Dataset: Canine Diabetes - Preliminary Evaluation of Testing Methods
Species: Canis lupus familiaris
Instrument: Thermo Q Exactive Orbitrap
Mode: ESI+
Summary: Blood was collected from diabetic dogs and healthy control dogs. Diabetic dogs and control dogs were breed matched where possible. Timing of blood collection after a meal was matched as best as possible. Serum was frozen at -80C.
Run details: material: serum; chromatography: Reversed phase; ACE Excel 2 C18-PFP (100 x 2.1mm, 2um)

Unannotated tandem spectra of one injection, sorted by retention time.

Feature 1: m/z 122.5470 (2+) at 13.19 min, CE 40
<MZ>99.531 97.029 90.526 88.023 79.018 76.515 70.013 67.510 58.505 56.965</MZ>
<intensity>114 93 84 999 697 360 60 346 68 727</intensity>

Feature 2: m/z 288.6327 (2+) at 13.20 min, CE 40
<MZ>451.254 240.100 184.073 124.999 124.087 104.107 86.096 81.070 67.054 55.055</MZ>
<intensity>160 244 999 288 231 666 883 217 281 192</intensity>

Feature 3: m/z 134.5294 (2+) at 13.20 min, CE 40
<MZ>137.967 119.957 108.011 102.508 101.508 100.006 99.508 99.006 91.001 90.001</MZ>
<intensity>185 201 114 167 244 472 102 999 324 528</intensity>

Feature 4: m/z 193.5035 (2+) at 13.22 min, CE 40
<MZ>178.990 155.975 143.975 141.958 135.044 125.964 120.959 110.947 102.948 84.937</MZ>
<intensity>171 999 429 125 547 544 126 93 641 166</intensity>

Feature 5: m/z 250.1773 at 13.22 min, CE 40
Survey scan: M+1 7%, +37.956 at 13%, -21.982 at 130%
<MZ>250.178 143.083 99.000 59.645</MZ>
<intensity>999 306 237 246</intensity>

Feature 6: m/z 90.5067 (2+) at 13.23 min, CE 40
<MZ>156.644 154.920 145.930 116.507 102.770 101.349 97.375 87.800</MZ>
<intensity>802 999 890 808 843 838 774 828</intensity>

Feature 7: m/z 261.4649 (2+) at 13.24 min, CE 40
<MZ>256.233 252.261 155.974 114.084 92.083 70.791</MZ>
<intensity>698 742 999 564 996 537</intensity>

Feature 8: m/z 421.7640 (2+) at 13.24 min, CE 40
<MZ>507.358 506.356 335.172 225.043 214.338 167.348 147.037 125.000 98.999 86.097</MZ>
<intensity>260 813 255 255 240 258 207 396 248 999</intensity>

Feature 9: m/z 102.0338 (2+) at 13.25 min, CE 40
<MZ>88.023 79.018 76.515 67.510 61.048 61.040 60.045 59.061 56.965</MZ>
<intensity>63 30 86 52 55 122 999 221 123</intensity>

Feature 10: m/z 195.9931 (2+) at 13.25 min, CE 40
<MZ>178.991 155.975 149.962 143.975 131.974 125.964 102.948 68.943 67.935 51.940</MZ>
<intensity>338 999 486 394 378 664 705 430 354 501</intensity>

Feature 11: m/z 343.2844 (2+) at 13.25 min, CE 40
<MZ>305.088 264.268 202.792 201.589 190.246 184.074 125.000 86.097 82.065 57.070</MZ>
<intensity>129 268 114 117 117 999 140 476 169 140</intensity>

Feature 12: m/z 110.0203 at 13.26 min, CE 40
<MZ>102.054 97.010 96.009 88.004 87.004 84.003 74.998 72.937</MZ>
<intensity>21 380 281 304 999 33 30 35</intensity>

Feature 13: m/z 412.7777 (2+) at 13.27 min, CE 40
<MZ>724.176 633.460 506.361 429.005 337.204 319.195 237.288 125.000 86.097 85.428</MZ>
<intensity>186 189 621 165 999 343 154 147 957 144</intensity>

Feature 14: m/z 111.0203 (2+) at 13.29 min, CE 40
<MZ>133.975 115.964 113.963 106.015 98.007 97.010 96.009 89.002 88.004 87.004</MZ>
<intensity>84 362 101 231 280 999 62 71 649 518</intensity>

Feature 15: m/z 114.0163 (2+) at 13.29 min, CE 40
<MZ>121.966 119.957 100.006 99.006 91.001 90.001 82.537 80.034 71.530 71.029</MZ>
<intensity>111 64 128 236 133 125 199 511 110 999</intensity>

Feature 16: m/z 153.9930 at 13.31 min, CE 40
<MZ>131.974 119.957 113.964 100.006 99.006 91.000 90.948 90.001 72.937 71.940</MZ>
<intensity>524 97 442 294 589 91 565 425 999 160</intensity>

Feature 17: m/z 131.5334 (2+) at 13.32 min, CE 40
<MZ>133.974 116.972 115.964 108.517 106.015 99.512 98.007 97.010 89.002 88.004</MZ>
<intensity>138 85 199 122 158 220 285 999 165 594</intensity>

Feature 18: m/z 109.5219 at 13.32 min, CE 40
<MZ>98.014 96.009 87.004 86.007 84.003 77.999 74.998 72.937 71.940</MZ>
<intensity>40 270 999 42 76 48 122 73 38</intensity>

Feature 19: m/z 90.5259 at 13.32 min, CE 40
<MZ>81.902 73.588 71.951</MZ>
<intensity>999 862 926</intensity>

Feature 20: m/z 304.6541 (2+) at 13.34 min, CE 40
<MZ>369.209 304.654 198.967 184.073 157.538 138.529 129.524 104.107 86.097 56.965</MZ>
<intensity>367 680 258 611 362 999 238 814 546 593</intensity>

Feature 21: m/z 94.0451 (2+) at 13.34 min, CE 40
<MZ>82.537 80.535 80.034 72.028 71.530 71.029 68.526 62.024 59.521 54.034</MZ>
<intensity>112 69 456 85 110 999 73 36 121 39</intensity>

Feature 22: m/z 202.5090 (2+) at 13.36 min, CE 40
<MZ>332.371 276.829 254.504 142.161 137.272 92.077 79.692 59.335</MZ>
<intensity>704 625 646 683 690 999 655 676</intensity>

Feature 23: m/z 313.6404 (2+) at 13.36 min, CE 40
<MZ>240.100 184.074 167.001 155.000 140.984 125.000 104.107 91.054 86.096 79.054</MZ>
<intensity>110 999 108 131 118 172 554 139 671 140</intensity>

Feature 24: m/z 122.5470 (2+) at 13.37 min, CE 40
<MZ>99.531 97.029 90.526 88.023 79.018 76.515 70.013 67.510 58.505 56.965</MZ>
<intensity>134 98 124 999 745 421 63 327 80 789</intensity>

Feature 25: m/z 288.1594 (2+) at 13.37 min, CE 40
<MZ>388.742 313.205 276.654 240.098 184.073 138.529 125.000 104.107 86.096 56.965</MZ>
<intensity>181 223 225 526 855 894 208 579 999 555</intensity>

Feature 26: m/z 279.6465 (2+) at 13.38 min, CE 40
<MZ>547.109 320.335 233.227 210.921 192.911 138.529 117.214 112.204 55.392 52.379</MZ>
<intensity>317 278 273 999 476 462 268 262 339 308</intensity>

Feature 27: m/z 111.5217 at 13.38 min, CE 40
<MZ>106.015 98.007 97.010 89.002 88.004</MZ>
<intensity>50 500 999 373 640</intensity>

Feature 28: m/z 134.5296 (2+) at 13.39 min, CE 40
<MZ>137.967 119.957 110.514 108.012 102.508 101.509 100.006 99.006 91.001 90.001</MZ>
<intensity>154 148 114 123 120 206 512 999 323 529</intensity>

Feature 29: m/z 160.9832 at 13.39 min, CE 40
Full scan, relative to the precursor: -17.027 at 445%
<MZ>109.568 93.700 88.432 73.425 67.275 60.546 60.081</MZ>
<intensity>844 999 817 838 865 841 751</intensity>

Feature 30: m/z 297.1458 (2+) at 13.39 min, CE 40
<MZ>331.175 240.097 233.900 171.345 125.000 110.652 86.096 67.509 67.055 57.070</MZ>
<intensity>470 597 616 465 999 467 950 461 566 505</intensity>

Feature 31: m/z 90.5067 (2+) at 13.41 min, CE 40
<MZ>124.915 108.924 107.741 92.076 86.477 64.737 60.198 57.137</MZ>
<intensity>721 659 630 999 635 681 689 718</intensity>

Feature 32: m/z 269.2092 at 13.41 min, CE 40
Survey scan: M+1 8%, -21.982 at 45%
<MZ>269.209 244.905 202.122 157.970 150.176 92.084 72.881 69.066</MZ>
<intensity>999 246 271 308 355 640 241 289</intensity>

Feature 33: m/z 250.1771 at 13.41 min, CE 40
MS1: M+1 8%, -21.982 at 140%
<MZ>250.177 223.869 101.980 58.981</MZ>
<intensity>999 663 443 502</intensity>

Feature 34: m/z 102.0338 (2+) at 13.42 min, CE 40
<MZ>88.023 79.018 76.515 67.510 61.048 61.040 60.045 59.061 56.965</MZ>
<intensity>49 30 66 50 43 114 999 198 116</intensity>

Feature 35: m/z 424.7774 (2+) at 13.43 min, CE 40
<MZ>834.568 506.361 344.197 343.196 291.121 174.951 163.014 125.000 86.097 85.879</MZ>
<intensity>114 467 174 999 107 98 136 119 652 95</intensity>

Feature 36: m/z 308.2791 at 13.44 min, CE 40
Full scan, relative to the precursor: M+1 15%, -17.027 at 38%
<MZ>220.904 210.822 184.073 125.000 89.060 71.085 60.081 56.965</MZ>
<intensity>667 644 831 969 999 567 707 729</intensity>

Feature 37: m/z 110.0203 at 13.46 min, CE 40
<MZ>97.010 96.009 90.947 88.004 87.004 77.999 74.998 72.937 71.940</MZ>
<intensity>350 271 27 248 999 25 52 35 23</intensity>

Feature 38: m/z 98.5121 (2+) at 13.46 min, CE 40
<MZ>177.478 100.045 72.045 63.221 61.781 58.418 57.053 57.045 56.050 55.440</MZ>
<intensity>216 207 222 214 218 221 408 999 475 237</intensity>

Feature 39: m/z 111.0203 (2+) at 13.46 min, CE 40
<MZ>133.975 131.974 116.972 115.964 113.963 98.007 97.009 89.002 88.004 87.004</MZ>
<intensity>264 92 94 394 201 171 999 209 765 599</intensity>

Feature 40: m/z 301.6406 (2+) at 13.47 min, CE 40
<MZ>240.100 184.074 155.000 140.984 125.000 104.107 93.070 86.096 67.054 60.081</MZ>
<intensity>246 999 209 274 477 882 210 965 259 175</intensity>

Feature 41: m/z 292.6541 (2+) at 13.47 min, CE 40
<MZ>345.207 292.656 184.074 157.538 138.529 131.001 129.524 104.107 86.097 56.965</MZ>
<intensity>267 592 438 273 999 133 133 616 262 455</intensity>

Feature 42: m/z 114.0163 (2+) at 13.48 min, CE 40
<MZ>123.964 121.966 100.006 99.006 91.001 90.001 82.537 80.034 71.029 59.521</MZ>
<intensity>95 124 141 353 176 264 191 555 999 122</intensity>

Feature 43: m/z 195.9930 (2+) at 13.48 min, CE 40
<MZ>178.991 167.070 155.974 149.962 125.964 121.028 102.948 95.049 68.943 51.940</MZ>
<intensity>207 396 516 291 227 260 210 999 225 220</intensity>

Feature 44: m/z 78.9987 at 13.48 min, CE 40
<MZ>74.492 74.023 60.045 57.190 52.019 51.122</MZ>
<intensity>125 124 688 121 999 113</intensity>

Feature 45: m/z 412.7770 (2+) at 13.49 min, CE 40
<MZ>698.856 506.360 379.629 351.450 337.204 319.193 163.015 125.000 86.096 71.073</MZ>
<intensity>178 517 141 147 999 197 175 160 773 138</intensity>

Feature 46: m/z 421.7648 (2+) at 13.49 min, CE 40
<MZ>508.882 506.361 184.073 163.015 147.232 125.000 92.077 86.096 71.073 58.682</MZ>
<intensity>235 999 647 164 187 349 204 979 305 166</intensity>

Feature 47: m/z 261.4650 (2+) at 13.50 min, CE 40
<MZ>371.376 284.899 257.514 155.975 154.884 107.818 106.880 105.729 67.566 64.827</MZ>
<intensity>519 477 505 999 459 464 475 458 445 435</intensity>

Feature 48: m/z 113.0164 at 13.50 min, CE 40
<MZ>107.012 99.006 98.007 90.001 89.002</MZ>
<intensity>117 321 999 97 523</intensity>

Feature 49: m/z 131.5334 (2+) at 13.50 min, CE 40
<MZ>133.975 116.972 115.964 108.517 106.015 99.512 98.007 97.010 89.002 88.004</MZ>
<intensity>145 86 211 127 145 236 261 999 150 582</intensity>

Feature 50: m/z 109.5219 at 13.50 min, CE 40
<MZ>96.009 90.948 87.004 86.006 84.003 77.999 74.998 72.937 71.940</MZ>
<intensity>269 37 999 61 62 46 146 51 35</intensity>

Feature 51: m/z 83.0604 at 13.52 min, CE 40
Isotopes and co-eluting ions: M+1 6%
<MZ>83.061</MZ>
<intensity>999</intensity>

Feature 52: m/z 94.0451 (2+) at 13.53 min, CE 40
<MZ>82.537 80.536 80.034 72.028 71.530 71.029 68.526 68.049 59.521 54.034</MZ>
<intensity>117 33 336 53 99 999 90 34 181 85</intensity>

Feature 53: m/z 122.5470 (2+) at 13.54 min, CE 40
<MZ>99.531 97.029 90.526 88.023 85.520 79.018 76.515 67.510 58.505 56.965</MZ>
<intensity>118 96 103 999 65 716 378 361 67 773</intensity>

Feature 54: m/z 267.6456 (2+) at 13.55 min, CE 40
<MZ>410.200 376.755 294.699 290.336 163.381 142.614 105.272 90.468 66.123 57.528</MZ>
<intensity>935 911 999 890 844 803 932 843 810 891</intensity>

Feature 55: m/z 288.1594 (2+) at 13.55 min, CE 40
<MZ>276.652 267.646 184.073 166.543 157.538 138.529 104.107 86.096 57.070 56.965</MZ>
<intensity>302 216 341 244 302 999 428 294 200 307</intensity>

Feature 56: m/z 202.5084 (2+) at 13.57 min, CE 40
<MZ>155.974 148.884 125.964 109.195 72.413 64.196</MZ>
<intensity>999 963 979 847 697 710</intensity>

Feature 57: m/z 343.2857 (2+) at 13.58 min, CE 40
<MZ>643.380 264.269 184.073 154.929 150.972 125.000 86.097 81.805 76.004 57.070</MZ>
<intensity>117 374 999 88 87 187 381 81 92 125</intensity>

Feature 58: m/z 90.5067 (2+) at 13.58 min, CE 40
<MZ>100.731 92.077 72.808 66.612 59.491 59.084</MZ>
<intensity>304 999 374 313 291 310</intensity>

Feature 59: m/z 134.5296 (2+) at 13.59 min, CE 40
<MZ>137.968 119.957 110.514 108.011 102.508 101.509 100.006 99.006 91.001 90.001</MZ>
<intensity>139 184 112 128 136 247 579 999 359 594</intensity>

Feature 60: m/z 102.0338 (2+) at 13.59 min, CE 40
<MZ>88.023 79.018 76.515 67.510 61.048 61.040 60.045 59.061 56.965</MZ>
<intensity>34 32 39 42 42 110 999 181 101</intensity>

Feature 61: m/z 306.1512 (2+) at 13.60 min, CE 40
<MZ>316.226 314.124 288.059 155.633 107.504 94.906 77.696 63.424 55.097 51.758</MZ>
<intensity>768 868 747 999 700 747 775 706 663 674</intensity>

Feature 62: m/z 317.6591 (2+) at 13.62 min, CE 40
<MZ>332.041 314.030 256.025 240.100 184.073 104.107 95.086 86.096 71.086 57.070</MZ>
<intensity>331 402 334 349 300 423 409 505 608 999</intensity>

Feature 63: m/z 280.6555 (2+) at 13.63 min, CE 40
<MZ>519.602 387.244 227.931 210.921 163.379 140.398 105.226</MZ>
<intensity>520 584 449 999 409 514 454</intensity>

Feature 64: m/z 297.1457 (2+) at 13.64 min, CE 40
<MZ>566.061 519.156 509.418 233.899 231.956 144.085 115.963 92.082 85.361 80.207</MZ>
<intensity>605 585 433 999 462 456 553 506 362 459</intensity>

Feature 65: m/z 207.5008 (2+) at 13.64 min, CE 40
<MZ>155.975 143.997 120.981 115.964 102.970 84.960 68.943 56.965</MZ>
<intensity>23 154 70 62 206 999 30 29</intensity>

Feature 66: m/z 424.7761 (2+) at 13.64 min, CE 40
<MZ>636.258 506.360 346.554 344.200 343.193 257.560 163.015 125.000 99.437 86.096</MZ>
<intensity>128 519 105 130 999 103 161 142 103 742</intensity>

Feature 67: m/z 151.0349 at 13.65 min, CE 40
<MZ>138.980 133.974 116.972 115.964 111.020 106.015 97.010 88.004 87.004 78.999</MZ>
<intensity>57 137 98 240 139 103 999 755 46 50</intensity>

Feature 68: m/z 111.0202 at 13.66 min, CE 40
<MZ>106.015 98.007 97.009 96.009 89.002 88.004 87.004 57.895</MZ>
<intensity>276 281 999 106 72 550 387 44</intensity>

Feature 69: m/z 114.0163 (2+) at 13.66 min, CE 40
<MZ>123.964 121.966 100.006 99.006 91.001 90.000 82.537 80.034 71.029 59.521</MZ>
<intensity>128 159 207 277 129 225 201 478 999 139</intensity>

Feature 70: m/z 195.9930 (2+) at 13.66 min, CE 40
<MZ>178.991 167.070 155.974 149.961 143.975 125.964 102.948 95.049 68.943 51.940</MZ>
<intensity>464 504 999 661 416 708 527 759 533 489</intensity>

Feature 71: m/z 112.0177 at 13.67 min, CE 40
<MZ>106.015 98.007 97.010 89.002 88.004 50.029</MZ>
<intensity>115 999 876 459 626 89</intensity>

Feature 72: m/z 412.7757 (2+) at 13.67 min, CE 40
<MZ>674.654 633.916 506.356 337.205 319.194 299.426 270.386 252.360 163.015 86.096</MZ>
<intensity>147 132 604 999 506 127 150 164 165 987</intensity>

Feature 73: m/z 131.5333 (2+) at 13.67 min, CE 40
<MZ>133.975 116.972 115.964 108.517 106.015 99.512 98.007 97.010 89.002 88.004</MZ>
<intensity>151 90 220 119 158 226 259 999 133 580</intensity>

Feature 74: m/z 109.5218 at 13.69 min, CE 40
<MZ>98.013 96.010 90.948 87.004 84.003 74.998 72.937 71.940</MZ>
<intensity>39 303 36 999 79 147 45 39</intensity>

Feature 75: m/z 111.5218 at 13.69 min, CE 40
<MZ>106.015 98.007 97.010 89.002 88.004</MZ>
<intensity>100 512 999 88 617</intensity>

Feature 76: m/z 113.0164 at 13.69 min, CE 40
<MZ>102.797 99.006 98.508 98.007 89.002 72.533 70.481 64.855 63.822 62.304</MZ>
<intensity>135 509 235 999 779 114 110 134 107 105</intensity>

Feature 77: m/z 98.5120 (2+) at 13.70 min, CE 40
<MZ>122.744 92.082 76.862 72.045 69.947 61.845 60.279 57.053 57.045 56.050</MZ>
<intensity>183 242 169 167 160 153 145 348 999 243</intensity>

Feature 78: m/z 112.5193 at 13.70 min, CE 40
<MZ>107.012 99.006 98.007 97.010 90.000 89.002 59.930</MZ>
<intensity>159 94 999 71 71 893 47</intensity>

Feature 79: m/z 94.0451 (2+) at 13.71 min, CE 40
<MZ>82.537 80.535 80.034 72.028 71.530 71.029 68.527 62.024 59.521 54.034</MZ>
<intensity>124 33 418 48 142 999 123 39 180 54</intensity>

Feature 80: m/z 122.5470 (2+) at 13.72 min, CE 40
<MZ>99.531 97.029 90.526 88.023 79.018 76.515 70.013 67.510 58.505 56.965</MZ>
<intensity>136 114 87 999 723 370 65 332 71 752</intensity>

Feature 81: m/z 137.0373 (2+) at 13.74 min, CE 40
<MZ>214.060 178.783 167.998 144.983 140.951 126.972 95.086 81.070 68.935 67.935</MZ>
<intensity>128 143 163 999 841 973 130 131 142 873</intensity>

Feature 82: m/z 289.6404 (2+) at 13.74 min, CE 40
<MZ>240.100 184.073 125.000 104.107 95.086 86.097 83.085 81.070 69.070 67.054</MZ>
<intensity>827 414 801 966 338 999 355 452 436 347</intensity>

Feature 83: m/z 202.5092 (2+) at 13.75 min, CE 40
<MZ>196.552 155.974 149.711 112.192 102.948 92.084 72.899</MZ>
<intensity>561 811 451 548 860 999 511</intensity>

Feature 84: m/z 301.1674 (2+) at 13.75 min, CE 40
<MZ>289.659 280.654 184.073 166.543 157.538 149.012 138.529 104.107 86.097 56.965</MZ>
<intensity>368 492 467 234 577 248 999 576 320 447</intensity>

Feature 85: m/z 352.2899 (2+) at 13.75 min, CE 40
<MZ>592.766 572.456 486.602 264.269 230.140 184.073 148.087 125.000 86.097 82.065</MZ>
<intensity>154 181 151 812 739 999 194 206 663 150</intensity>

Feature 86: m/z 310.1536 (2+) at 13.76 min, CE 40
<MZ>240.100 184.073 125.000 104.107 95.086 86.096 81.070 69.070 67.054 55.055</MZ>
<intensity>999 635 511 626 251 963 294 400 385 369</intensity>

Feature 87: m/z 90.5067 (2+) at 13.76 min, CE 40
<MZ>100.670 68.047 65.895</MZ>
<intensity>861 944 999</intensity>

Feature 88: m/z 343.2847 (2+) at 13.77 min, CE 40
<MZ>302.442 281.306 264.269 184.073 152.116 125.000 121.933 86.097 82.065 57.070</MZ>
<intensity>73 79 614 999 70 110 71 545 153 116</intensity>

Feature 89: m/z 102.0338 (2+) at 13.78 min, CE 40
<MZ>88.023 79.018 76.515 67.510 61.048 61.040 60.045 59.061 56.965</MZ>
<intensity>22 30 28 32 47 102 999 170 70</intensity>

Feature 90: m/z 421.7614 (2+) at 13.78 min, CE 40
<MZ>507.358 506.361 445.538 335.168 304.178 189.005 184.073 125.000 86.096 71.073</MZ>
<intensity>146 466 123 155 111 185 417 152 999 147</intensity>

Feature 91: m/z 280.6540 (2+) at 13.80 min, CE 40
<MZ>553.580 509.973 355.487 210.921 192.910 138.511 138.336 104.107 86.096 56.965</MZ>
<intensity>558 578 555 999 796 551 540 579 546 926</intensity>

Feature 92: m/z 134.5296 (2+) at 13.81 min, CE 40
<MZ>137.967 121.957 119.957 110.514 108.011 101.509 100.006 99.006 91.001 90.001</MZ>
<intensity>145 104 188 122 145 266 581 999 315 563</intensity>

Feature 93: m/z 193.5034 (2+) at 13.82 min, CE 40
<MZ>178.991 155.974 143.975 135.044 125.964 120.959 107.049 102.948 84.937 58.066</MZ>
<intensity>553 959 662 999 821 122 166 891 228 115</intensity>

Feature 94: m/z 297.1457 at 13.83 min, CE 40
<MZ>233.900 210.883 196.966 133.975 115.964 104.902 81.971</MZ>
<intensity>999 316 255 516 558 226 228</intensity>

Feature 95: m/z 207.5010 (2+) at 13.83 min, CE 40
<MZ>155.975 143.997 133.975 125.986 120.980 115.964 102.970 84.960 68.943 56.965</MZ>
<intensity>29 176 27 26 42 76 249 999 78 32</intensity>

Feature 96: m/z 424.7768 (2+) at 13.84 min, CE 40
<MZ>507.361 506.358 393.807 345.210 344.197 343.194 325.810 172.854 163.016 86.097</MZ>
<intensity>326 549 85 95 176 999 84 84 109 716</intensity>

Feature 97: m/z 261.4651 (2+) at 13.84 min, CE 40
<MZ>420.190 317.520 241.157 217.235 205.141 155.974 139.700 57.070 55.502 54.920</MZ>
<intensity>791 725 674 684 686 999 766 691 760 711</intensity>

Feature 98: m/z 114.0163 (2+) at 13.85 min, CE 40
<MZ>137.968 123.964 121.966 100.006 99.006 91.001 90.001 82.537 80.034 71.029</MZ>
<intensity>54 51 194 202 250 181 243 106 359 999</intensity>

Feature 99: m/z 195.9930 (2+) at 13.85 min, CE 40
<MZ>178.991 155.975 149.961 143.975 125.964 102.948 95.049 72.937 68.943 51.940</MZ>
<intensity>397 999 557 365 527 714 564 324 359 451</intensity>

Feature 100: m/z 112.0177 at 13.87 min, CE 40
<MZ>98.007 97.009 89.002 88.004</MZ>
<intensity>969 999 464 548</intensity>
